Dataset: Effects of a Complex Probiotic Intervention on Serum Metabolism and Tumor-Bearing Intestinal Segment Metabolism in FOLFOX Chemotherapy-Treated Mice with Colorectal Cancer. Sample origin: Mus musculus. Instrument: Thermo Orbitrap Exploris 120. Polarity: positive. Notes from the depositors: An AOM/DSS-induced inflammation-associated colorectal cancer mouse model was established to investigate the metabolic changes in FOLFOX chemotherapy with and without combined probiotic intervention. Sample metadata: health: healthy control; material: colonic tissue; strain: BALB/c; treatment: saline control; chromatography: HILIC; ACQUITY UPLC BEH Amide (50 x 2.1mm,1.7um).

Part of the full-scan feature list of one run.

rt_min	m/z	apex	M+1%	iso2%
0.27	421.317	1.0e7	-	-
0.27	520.509	1.0e7	-	-
0.27	393.286	8.9e6	-	-
0.27	507.272	7.8e6	-	-
0.27	418.176	7.0e6	-	-
0.27	646.613	5.4e6	-	-
0.27	370.295	3.1e6	-	-
0.28	458.347	2.4e7	27	-
0.28	296.258	1.5e7	-	-
0.28	486.379	1.1e7	-	-
0.28	298.274	8.8e6	-	-
0.28	326.305	8.1e6	24	-
0.28	280.263	7.5e6	-	-
0.28	385.274	5.4e6	24	-
0.28	337.273	4.6e6	19	-
0.28	324.290	4.5e6	-	-
0.28	862.558	4.0e6	-	-
0.28	339.289	3.7e6	-	-
0.28	547.521	3.4e6	-	-
0.28	479.277	3.0e6	-	-
0.29	460.269	1.9e8	-	-
0.29	415.211	1.4e8	26	-
0.29	432.238	1.2e8	-	-
0.29	453.167	5.1e7	-	-
0.29	502.374	2.6e7	-	-
0.29	437.193	2.5e7	-	-
0.29	488.301	9.3e6	-	-
0.29	294.243	5.5e6	-	-
0.29	353.268	3.7e6	-	-
0.29	351.253	3.4e6	-	-
0.30	228.196	6.6e7	-	-
0.30	251.185	7.4e6	-	-
0.30	256.227	6.6e6	-	-
0.30	132.102	4.5e6	-	-
0.30	159.055	4.2e6	-	-
0.30	309.227	3.5e6	-	-
0.30	381.312	3.5e6	23	-
0.30	86.096	3.0e6	-	-
0.31	191.081	7.0e7	10	-
0.31	203.081	3.3e7	11	-
0.31	74.096	2.7e7	-	-
0.31	102.128	1.1e7	-	-
0.31	172.133	5.1e6	-	-
0.31	217.155	4.9e6	-	-
0.31	207.076	3.7e6	-	-
0.31	247.165	2.9e6	-	-
0.32	792.590	2.8e7	51	-
0.32	790.574	2.4e7	50	-
0.32	816.589	1.6e7	46	-
0.32	856.583	1.1e7	49	-
0.32	858.600	9.2e6	52	-
0.32	854.569	8.2e6	51	-
0.32	814.571	6.9e6	54	-
0.32	860.615	6.8e6	48	-
0.32	822.638	5.4e6	48	21
0.32	812.556	4.1e6	51	-
0.32	862.631	3.9e6	-	-
0.32	840.587	3.2e6	55	-
0.34	834.599	5.0e7	48	-
0.34	832.583	5.0e7	48	-
0.34	766.574	4.9e7	49	-
0.34	794.605	4.3e7	51	26
0.34	836.614	2.3e7	53	-
0.34	848.556	2.0e7	51	24
0.34	830.568	1.9e7	51	-
0.34	838.630	1.3e7	48	21
0.34	788.556	1.1e7	45	-
0.34	872.556	5.5e6	51	-
0.34	774.543	4.6e6	44	-
0.34	874.570	3.0e6	-	-
0.35	810.599	2.0e8	49	19
0.35	808.583	1.0e8	48	-
0.35	806.569	8.6e7	49	-
0.35	768.589	3.1e7	48	25
0.35	846.540	1.0e7	44	-
0.35	90.067	8.6e6	-	-
0.35	750.543	7.9e6	46	-
0.35	90.179	4.4e6	-	-
0.35	89.843	4.3e6	-	-
0.35	89.619	3.8e6	-	-
0.35	764.559	3.0e6	48	-
0.36	782.568	2.6e8	49	27
0.36	804.552	4.1e7	52	-
0.36	820.525	3.1e7	49	-
0.36	780.553	1.9e7	53	-
0.36	86.953	1.2e7	-	-
0.36	828.552	1.0e7	53	-
0.36	844.525	7.9e6	56	-
0.36	87.064	6.2e6	-	-
0.36	796.583	5.1e6	55	28
0.37	824.556	5.1e6	46	24
0.37	221.096	3.6e6	-	-
0.37	798.539	3.1e6	52	20
0.38	104.070	8.6e6	5	-
0.39	173.071	2.7e7	10	-
0.39	74.096	1.4e7	-	-
0.39	233.149	6.9e6	13	-
0.39	203.139	6.7e6	8	-
0.39	325.248	3.0e6	-	-
0.40	330.336	4.8e6	-	-
0.40	445.233	3.8e6	-	-
0.40	358.368	3.1e6	-	-
0.41	90.055	7.2e6	-	-
0.41	748.527	5.6e6	54	-
0.41	409.271	3.7e6	-	-
0.41	332.218	2.9e6	-	-
0.42	274.274	5.4e8	18	2
0.42	1055.835	5.2e6	62	-
0.42	725.531	3.9e6	-	-
0.42	84.510	3.4e6	-	-
0.43	318.300	6.2e6	19	-
0.45	195.122	9.6e6	8	-
0.45	754.537	5.3e6	44	-
0.45	175.107	3.7e6	9	-
0.46	123.055	2.1e8	6	-
0.46	746.605	1.2e7	47	-
0.46	127.080	7.5e6	7	-
0.46	151.096	3.4e6	-	-
0.46	772.583	3.0e6	47	-
0.47	760.583	1.2e8	44	11
0.47	758.568	1.0e8	45	-
0.47	756.553	1.4e7	46	-
0.47	746.568	5.4e6	46	13
0.47	718.574	5.2e6	48	-
0.47	84.510	4.7e6	-	-
0.47	84.286	4.7e6	-	-
0.47	120.065	4.4e6	-	-
0.47	239.149	3.9e6	9	-
0.47	437.302	3.2e6	25	-
0.48	161.092	8.6e6	6	-
0.48	744.553	3.3e6	49	-
0.48	411.287	3.0e6	22	-
0.49	732.553	4.5e7	44	-
0.49	300.201	3.4e6	14	-
0.50	734.567	1.6e7	39	9
0.50	730.538	7.1e6	43	-
0.50	191.102	3.9e6	-	-
0.51	344.228	7.1e6	15	-
0.51	300.289	4.8e6	19	-
0.51	227.175	3.7e6	13	-
0.52	706.538	6.4e6	44	11
0.53	388.254	7.4e6	18	-
0.53	86.060	3.5e6	-	-
0.55	74.096	1.7e7	-	-
0.55	244.263	6.5e6	16	-
0.55	432.280	6.5e6	20	-
0.55	111.055	4.2e6	7	-
0.57	147.076	7.3e6	6	-
0.57	102.128	5.3e6	-	-
0.57	476.306	5.0e6	27	-
0.57	177.087	4.2e6	-	-
0.57	298.097	3.9e6	-	-
0.57	214.253	3.8e6	17	-
0.58	792.589	4.6e7	50	-
0.58	790.574	3.8e7	50	-
0.58	818.605	2.3e7	52	-
0.58	816.590	1.3e7	53	-
0.58	820.621	1.1e7	50	-
0.58	854.569	1.1e7	55	-
0.58	858.600	1.0e7	56	-
0.58	860.614	9.2e6	51	-
0.58	864.646	8.2e6	58	-
0.58	862.631	6.8e6	48	-
0.58	856.583	6.7e6	54	-
0.58	886.631	6.0e6	64	-
0.58	888.645	4.0e6	51	-
0.58	882.599	3.2e6	53	-
0.58	520.332	3.0e6	22	-
0.58	878.568	2.9e6	57	-
0.58	884.615	2.9e6	51	-
0.59	766.574	8.0e7	48	-
0.59	834.599	6.9e7	49	-
0.59	794.605	5.7e7	49	24
0.59	836.614	3.7e7	43	-
0.59	832.584	3.1e7	53	-
0.59	838.630	1.8e7	53	19
0.59	774.543	1.6e7	50	-
0.59	830.569	1.2e7	53	-
0.59	776.557	8.5e6	46	-
0.59	822.637	7.2e6	48	20
0.59	778.574	4.6e6	44	-
0.59	85.175	3.8e6	-	-
0.59	764.559	3.2e6	47	-
0.59	92.734	2.9e6	-	-
0.60	810.599	2.6e8	50	18
0.60	808.583	1.3e8	49	-
0.60	806.568	9.7e7	51	-
0.60	768.589	3.5e7	43	26
0.60	750.543	2.7e7	48	-
0.60	748.527	2.0e7	48	-
0.60	752.557	1.3e7	44	-
0.60	90.067	1.1e7	-	-
0.60	90.179	6.1e6	-	-
0.60	848.556	3.2e6	56	24
0.61	782.568	4.1e8	48	-
0.61	332.331	4.2e7	25	3
0.61	724.527	2.6e7	47	16
0.61	86.953	1.9e7	-	-
0.61	804.552	1.1e7	52	-
0.61	87.064	9.4e6	-	-
0.61	796.583	7.8e6	52	-
0.61	820.524	5.2e6	46	-
0.62	304.299	1.4e8	22	2
0.62	780.552	2.7e7	51	-
0.62	84.510	4.8e6	13	-
0.62	87.176	4.7e6	-	-
0.62	772.621	3.2e6	47	-
0.63	786.599	1.1e8	46	27
0.63	768.552	1.4e7	46	-
0.63	742.574	4.5e6	49	-
0.63	87.401	4.4e6	-	-
0.63	792.552	3.6e6	-	-
0.64	746.605	2.7e7	47	11
0.64	744.590	1.4e7	43	-
0.64	754.537	1.1e7	46	-
0.64	284.331	6.5e6	18	-
0.64	766.536	6.4e6	44	-
0.64	772.583	5.7e6	43	-
0.64	764.522	5.5e6	43	-
0.64	774.598	4.2e6	41	12
0.64	716.558	3.9e6	36	-
0.64	81.395	3.4e6	-	-
0.64	796.524	3.0e6	46	-
0.65	760.583	2.6e8	45	11
0.65	758.568	2.2e8	45	-
0.65	756.553	2.9e7	47	-
0.65	84.510	1.1e7	-	-
0.65	84.286	1.0e7	-	-
0.65	84.621	5.3e6	-	-
0.65	84.397	4.7e6	-	-
0.65	368.352	4.1e6	24	-
0.65	798.539	3.3e6	50	16
0.67	342.336	5.7e6	23	-
0.67	366.336	3.5e6	28	-
0.68	746.568	1.3e7	45	-
0.68	740.522	6.6e6	44	-
0.68	702.542	3.1e6	46	-
0.70	742.536	3.8e6	48	-
0.70	228.268	3.5e6	14	-
0.71	732.553	1.3e8	45	-
0.71	734.567	5.1e7	38	10
0.71	730.538	2.1e7	46	-
0.71	718.574	1.3e7	44	15
0.71	744.552	9.3e6	48	-
0.71	718.537	9.1e6	39	-
0.71	81.395	6.4e6	-	-
0.72	706.538	3.3e7	45	11
0.72	704.522	1.0e7	42	-
0.72	720.552	8.9e6	45	11
0.72	111.055	3.1e6	-	-
0.72	692.558	2.9e6	46	11
0.74	74.096	1.4e7	-	-
0.74	716.522	3.3e6	44	-
0.74	678.507	3.0e6	35	10
0.78	111.055	3.4e6	6	-
0.82	74.096	1.4e7	5	-
0.85	74.096	1.4e7	5	-
0.90	318.300	2.0e7	21	2
0.90	230.248	1.4e7	15	1
0.92	485.287	5.7e6	26	5
0.92	467.277	3.4e6	26	4
0.93	120.056	3.9e6	-	-
0.96	353.232	1.3e7	22	3
1.02	130.159	5.1e6	-	-
1.05	130.159	6.9e6	8	-
1.08	74.096	1.3e7	-	-
1.09	136.062	3.6e6	5	-
1.14	713.066	2.1e7	8	79
1.14	711.069	1.8e7	9	-
1.14	709.072	9.2e6	8	-
1.14	717.061	9.2e6	6	41
1.14	338.050	3.4e6	-	-
1.20	137.045	1.6e8	-	-
1.20	74.096	9.2e6	-	-
1.23	182.103	9.9e6	9	-
1.24	137.045	5.7e8	5	-
1.24	114.066	3.5e7	4	-
1.24	273.084	3.2e7	10	1
1.24	175.002	1.2e7	6	8
1.24	159.028	1.1e7	5	-
1.24	250.104	8.7e6	8	-
1.24	138.043	8.0e6	5	-
1.24	295.066	4.2e6	11	-
1.26	268.104	8.8e7	10	1
1.26	404.142	3.9e6	18	-
1.35	239.106	2.9e6	-	-
1.37	182.103	1.2e7	8	-
1.37	175.001	9.4e6	6	7
1.37	343.295	4.1e6	21	-
1.37	279.170	3.1e6	17	-
1.38	74.096	1.3e7	-	-
1.38	159.028	6.8e6	5	-
1.40	533.325	3.7e6	32	5
1.45	454.389	5.1e6	32	-
1.48	448.342	2.4e7	29	-
1.48	198.062	5.9e6	7	-
1.49	450.359	3.4e6	31	-
1.50	245.186	1.8e7	13	1
1.51	428.373	3.3e7	28	4
1.51	166.072	3.2e6	6	-
1.52	426.357	2.8e7	28	-
1.54	133.072	3.8e6	4	-
1.55	155.054	4.4e6	4	-
1.55	414.358	3.0e6	25	4
1.56	424.342	1.0e7	26	-
1.58	141.999	3.8e6	3	11
1.59	102.128	8.8e6	7	-
1.60	400.341	9.4e7	26	4
1.61	74.096	1.8e7	-	-
1.61	813.683	1.0e7	47	13
1.61	398.326	7.0e6	26	-
1.62	811.668	1.4e7	53	-
1.62	785.653	3.6e6	50	18
1.62	809.653	3.4e6	50	-
1.67	372.311	1.5e7	24	3
1.67	757.622	5.9e6	48	23
1.69	264.107	7.8e6	11	1
1.70	102.128	7.8e6	-	-
1.71	729.590	2.8e7	46	-
1.71	731.604	1.3e7	43	10
1.72	703.573	3.1e8	43	10
1.72	725.556	1.3e7	43	12
1.72	741.530	1.0e7	45	16
1.72	78.287	6.0e6	-	-
1.73	701.558	5.8e7	45	-
1.73	572.370	8.0e6	31	-
1.73	570.354	5.1e6	35	-
1.73	520.376	4.4e6	35	7
1.73	165.051	3.8e6	-	-
1.74	146.117	5.2e7	7	-
1.74	508.376	1.8e7	30	5
1.74	155.174	1.1e7	8	-
1.74	689.559	1.1e7	40	10
1.74	231.170	5.0e6	-	-
1.74	181.028	3.1e6	8	-
1.75	568.339	4.4e7	32	-
1.75	566.321	3.9e6	32	-
1.75	528.341	3.9e6	29	-
1.75	582.294	3.0e6	32	-
1.76	506.360	1.2e8	29	-
1.76	544.339	9.5e7	32	-
1.76	675.543	1.4e7	44	10
1.76	494.360	1.1e7	25	4
1.76	608.464	6.3e6	34	7
1.76	88.112	4.6e6	7	-
1.76	279.079	3.2e6	12	-
1.78	546.355	3.2e7	30	-
1.78	492.344	1.6e7	29	-
1.78	985.702	3.1e6	-	-
1.79	504.344	1.8e7	27	-
1.79	959.682	1.7e7	54	16
1.79	606.449	1.2e7	36	-
1.79	502.326	1.1e7	27	-
1.79	518.300	8.7e6	26	12
1.79	490.329	8.6e6	33	-
1.79	488.312	7.8e6	22	-
1.79	1001.691	4.9e6	58	29
1.79	530.324	3.3e6	25	-
1.80	480.343	7.2e8	27	5
1.80	522.354	1.0e8	29	-
1.80	466.329	9.8e7	26	4
1.80	943.650	1.3e7	53	-
1.80	526.292	1.1e7	33	-
1.80	592.433	5.8e6	36	-
1.80	604.433	4.5e6	38	-
1.80	602.417	3.6e6	38	-
1.81	464.312	4.8e8	26	-
1.81	927.618	1.8e7	56	-
1.81	580.433	1.6e7	33	6
1.81	502.292	1.2e7	29	17
1.81	486.295	1.2e7	27	-
1.81	502.269	8.4e6	26	-
1.81	904.587	5.3e6	40	18
1.81	600.401	4.7e6	40	-
1.81	301.284	3.3e6	-	-
1.81	975.676	3.0e6	49	-
1.82	520.339	8.5e7	28	-
1.82	578.417	3.3e7	33	-
1.82	478.329	2.3e7	27	-
1.82	518.323	8.0e6	28	-
1.82	917.636	3.1e6	51	-
1.83	496.339	1.9e8	27	5
1.83	462.297	3.7e7	25	-
1.83	901.603	1.8e7	48	21
1.83	576.402	8.8e6	34	-
1.83	574.386	7.7e6	30	-
1.83	450.297	4.6e6	26	-
1.83	533.325	3.8e6	26	-
1.84	438.297	5.5e8	23	4
1.84	550.386	9.9e7	33	-
1.84	452.313	3.9e7	25	4
1.84	494.323	3.4e7	26	-
1.84	875.587	3.2e7	47	13
1.84	552.401	2.0e7	30	-
1.84	572.370	1.4e7	32	-
1.84	592.469	7.2e6	36	11
1.84	480.309	5.6e6	-	-
1.84	933.629	4.2e6	44	-
1.84	570.354	4.2e6	37	-
1.84	899.587	3.8e6	45	-
